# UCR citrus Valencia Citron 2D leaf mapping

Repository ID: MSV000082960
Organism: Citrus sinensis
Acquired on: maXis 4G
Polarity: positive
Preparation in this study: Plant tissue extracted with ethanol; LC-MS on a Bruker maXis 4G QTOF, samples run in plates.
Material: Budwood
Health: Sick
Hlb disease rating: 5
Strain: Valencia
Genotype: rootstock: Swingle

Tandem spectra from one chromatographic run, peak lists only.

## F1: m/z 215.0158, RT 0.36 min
strong (>30%): 215.0155
medium (5-30%): 84.0440 84.9593 96.0492 100.0730 122.0106 129.1029 134.0080 138.0535 156.0336 158.0890 158.9976 168.9751 183.0137 188.0647 205.0550 211.0497
weak (<5%): 200.0417

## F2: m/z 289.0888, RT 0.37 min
strong (>30%): 289.0884
medium (5-30%): 127.0373 203.0518
weak (<5%): 85.0249 99.0429 127.0126 128.0381 144.1023 145.0492 169.0558 185.0351 193.0459 200.0006 225.9800 229.0864 249.0294 249.9700 287.1991

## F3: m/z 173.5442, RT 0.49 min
strong (>30%): 171.0413
medium (5-30%): 109.0277 148.0375 150.0110 158.9976 162.0358
weak (<5%): 107.0168 115.0085 118.0249 128.0286 130.0361 133.9873 137.0266 143.9988 157.0508 157.0856

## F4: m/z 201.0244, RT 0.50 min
strong (>30%): 171.0408 176.9817
medium (5-30%): 97.0283 97.9636 138.0548 158.9747 162.0482 162.2123 165.8432 168.9634 171.9989 172.0558 173.0346 179.0223 192.0288 193.1394 195.0183 201.0266

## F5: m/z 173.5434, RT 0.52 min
strong (>30%): 162.0380 171.0426
medium (5-30%): 97.0265 110.9724 115.0102 128.0153 132.0028 139.0426 150.0139 152.0449 159.0025 170.0459
weak (<5%): 102.9738 109.0293 144.0249 159.0404 162.0060 170.1123

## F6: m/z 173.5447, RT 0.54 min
strong (>30%): 171.0400
medium (5-30%): 115.0059 139.0322 150.0157 158.9932 162.0373
weak (<5%): 113.0610 118.9181 127.0374 143.0015 144.0246 146.9930 159.8932 170.9983

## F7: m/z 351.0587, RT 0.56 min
strong (>30%): 158.9998 160.0755 161.0124 203.0213 221.0322 263.0441 310.1267 323.0593 349.1388 351.0544
medium (5-30%): 143.0027 148.0766 177.0062 185.0065 289.0975 305.0563 322.1254 341.0713

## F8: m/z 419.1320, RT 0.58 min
strong (>30%): 85.0273 127.0399 145.0509 203.0250 221.0312 286.0848 409.0965
medium (5-30%): 157.0126 163.0734 171.0084 185.0107 191.0390 234.0542 245.0286 275.0203 305.0540 324.0687 341.0807

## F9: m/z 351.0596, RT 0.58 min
strong (>30%): 160.0764 185.0119 203.0227 221.0323 289.0877 341.0745 349.1378 351.0630
medium (5-30%): 124.9906 148.0755 263.0435 286.0612 305.0466 310.1211 313.0358 322.1248 323.0681 342.0790

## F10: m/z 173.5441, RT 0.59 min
strong (>30%): 171.0412
medium (5-30%): 128.0200 130.0273 137.0294 161.9117 162.0382
weak (<5%): 97.0277 108.9664 110.0093 127.0412 128.9875 140.0237 148.0249 155.1102 164.9883 167.9849 171.0043

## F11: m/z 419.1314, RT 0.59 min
strong (>30%): 145.0464 203.0242 263.0421 286.0811 409.1003
medium (5-30%): 81.0335 85.0287 97.0280 127.0437 185.0108 221.0341 234.0679 287.0814 321.0347 323.0674 365.0772 380.9950 409.0616

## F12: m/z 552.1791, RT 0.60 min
strong (>30%): 289.0898
medium (5-30%): 145.0491 203.0522 284.1330 286.0803 290.0946
weak (<5%): 85.0259 180.0884 185.0418 267.1088 285.1339 305.0514 323.0602 409.1016

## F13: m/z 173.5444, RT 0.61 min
strong (>30%): 171.0418
medium (5-30%): 137.0282 162.0366
weak (<5%): 97.0296 115.0006 130.0383 132.0024 148.0351 153.0307 157.0420 159.0004 161.0092

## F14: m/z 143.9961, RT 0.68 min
strong (>30%): 84.9605 114.9662 116.9819 122.0189 133.9850
medium (5-30%): 86.0950 105.0679

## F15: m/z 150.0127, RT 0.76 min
strong (>30%): 150.0142
medium (5-30%): 103.0514 113.0359 119.0703 122.0215 126.9975 128.0208 131.0485 132.0022 137.9713 142.0507 147.0319

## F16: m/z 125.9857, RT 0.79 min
strong (>30%): 84.9583
medium (5-30%): 87.9215 102.9704 111.9614 111.9943 120.0093 120.9762
weak (<5%): 78.9858

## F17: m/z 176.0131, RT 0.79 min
strong (>30%): 156.9563 158.9714 176.0122
medium (5-30%): 84.9593 114.9719 126.9961 131.9995 149.0124 157.9828 157.9994

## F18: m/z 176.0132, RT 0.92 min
strong (>30%): 125.0038 130.0992 132.0345 133.9248 136.9803 150.0092 152.9574 156.9197 156.9523 165.0082 176.0131

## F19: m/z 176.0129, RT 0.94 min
strong (>30%): 125.0020 156.9604 158.0036 172.9666
medium (5-30%): 99.0432 117.9761 141.0185 148.0155 151.9550 158.9678

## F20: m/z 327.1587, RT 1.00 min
strong (>30%): 327.1592
medium (5-30%): 120.9954 145.0494 149.0502 171.0764 177.0566 241.0820 256.0660 259.1014 271.0933 284.9242 285.1145 297.1129 324.9339
weak (<5%): 85.0302 131.1268 239.0682 272.0915

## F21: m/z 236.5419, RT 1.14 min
strong (>30%): 105.0346 234.9520
medium (5-30%): 127.0389 129.0498 158.9974 167.9102 169.0521 179.0412 183.0047 189.0267 196.9223 201.9192 213.0044 216.0285 223.0134 227.0145 231.9542 232.0077

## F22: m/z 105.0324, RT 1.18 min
strong (>30%): 105.0324
medium (5-30%): 81.0123

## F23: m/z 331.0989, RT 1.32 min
strong (>30%): 149.0588 331.0984
medium (5-30%): 105.0319 106.0338 109.0259 120.0482 123.0393 137.0602 150.0932 169.1339 198.9966 229.0880 268.0365 269.0338 279.0498 298.0020 316.8805 329.1251

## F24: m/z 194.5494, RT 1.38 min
strong (>30%): 171.0221 192.0468
medium (5-30%): 99.0418 117.0167 137.0319 141.0136 144.9778 149.0906 150.0152 153.0112 158.9942 162.0203 170.0391 173.0632 177.0081 180.0350 182.0428 183.0411

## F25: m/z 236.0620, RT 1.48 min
strong (>30%): 236.0605
medium (5-30%): 121.0647 141.0696 154.0723 161.0181 175.0721 180.0562 197.7863 199.0708 201.0079 203.0737 209.0269 212.9654 215.0536 217.0833 223.0309 224.0795 227.2849

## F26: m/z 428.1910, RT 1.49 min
strong (>30%): 121.0640 145.0271 177.0536 426.1747 428.1909
medium (5-30%): 85.0264 122.0683 127.0422 131.0514 145.0496 152.1074 178.0601 211.0260 213.0443 219.0279 265.1368 339.0737 357.0838

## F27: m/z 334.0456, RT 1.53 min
strong (>30%): 105.0324
medium (5-30%): 106.0371 123.0451 147.0270 149.0578 171.1353 177.0017 197.0103 285.0181 297.0586 327.0375 334.0476
weak (<5%): 77.0377 95.0452 101.0246 190.9889 279.0470 298.0610

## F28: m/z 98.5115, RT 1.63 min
strong (>30%): 87.0037 96.0072
medium (5-30%): 86.0002 86.1138 95.0106

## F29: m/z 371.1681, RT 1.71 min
strong (>30%): 177.0558 195.0656 371.1698
medium (5-30%): 84.0754 85.0258 117.0295 124.0376 171.0439 180.0854 198.9871 207.0627 208.0729 234.0267 245.0779 300.1205 325.0661 327.1532 354.8806

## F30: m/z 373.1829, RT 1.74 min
strong (>30%): 373.1831
medium (5-30%): 123.1173 130.0391 138.0654 149.0585 177.0567 237.0901 239.0682 241.0642 248.1267 285.1051 294.8309 313.1414 327.1605 330.1032 351.0655 354.1203 371.1648
